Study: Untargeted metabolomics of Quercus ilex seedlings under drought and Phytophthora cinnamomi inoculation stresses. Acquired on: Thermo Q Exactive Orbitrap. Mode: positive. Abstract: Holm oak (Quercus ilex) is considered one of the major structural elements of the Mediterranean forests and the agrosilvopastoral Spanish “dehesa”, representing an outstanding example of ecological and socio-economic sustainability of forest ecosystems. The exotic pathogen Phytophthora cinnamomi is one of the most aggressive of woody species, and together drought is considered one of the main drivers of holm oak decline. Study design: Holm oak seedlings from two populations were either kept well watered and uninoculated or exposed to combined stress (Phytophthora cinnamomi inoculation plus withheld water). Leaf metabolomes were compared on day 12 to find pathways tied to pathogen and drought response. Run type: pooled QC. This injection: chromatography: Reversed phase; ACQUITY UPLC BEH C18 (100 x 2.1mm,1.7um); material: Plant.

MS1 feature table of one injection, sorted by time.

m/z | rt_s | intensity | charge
167.0910 | 30 | 5.4e6 | -
194.1173 | 30 | 4.6e6 | -
300.1550 | 30 | 4.5e6 | -
218.1020 | 30 | 4.5e6 | -
205.1180 | 30 | 4.4e6 | -
137.0587 | 30 | 4.2e6 | -
174.1122 | 30 | 4.0e6 | -
244.0924 | 30 | 3.8e6 | -
93.0333 | 30 | 3.5e6 | -
215.1387 | 30 | 3.4e6 | -
497.0919 | 30 | 3.3e6 | -
314.0912 | 30 | 3.2e6 | -
867.2122 | 30 | 3.1e6 | 1
186.0759 | 30 | 3.1e6 | -
74.0962 | 30 | 3.1e6 | -
242.1018 | 30 | 3.0e6 | -
190.1071 | 30 | 2.6e6 | -
178.1071 | 30 | 2.6e6 | -
238.0917 | 30 | 2.6e6 | -
112.0868 | 30 | 2.6e6 | -
189.0502 | 30 | 2.6e6 | -
359.1000 | 30 | 2.5e6 | -
176.1278 | 30 | 2.5e6 | -
161.0917 | 30 | 2.3e6 | -
338.1074 | 30 | 2.2e6 | -
248.1124 | 30 | 2.1e6 | -
232.1176 | 30 | 2.1e6 | -
270.1081 | 30 | 2.1e6 | -
217.1292 | 30 | 2.0e6 | -
299.1334 | 30 | 2.0e6 | -
465.0657 | 30 | 2.0e6 | -
303.0130 | 30 | 1.9e6 | -
162.1233 | 30 | 1.8e6 | -
124.0755 | 30 | 1.7e6 | -
249.0713 | 30 | 1.6e6 | -
335.0392 | 30 | 1.5e6 | -
398.1651 | 30 | 1.5e6 | -
173.0917 | 30 | 1.3e6 | -
125.0708 | 30 | 1.3e6 | -
183.0683 | 30 | 8.4e6 | -
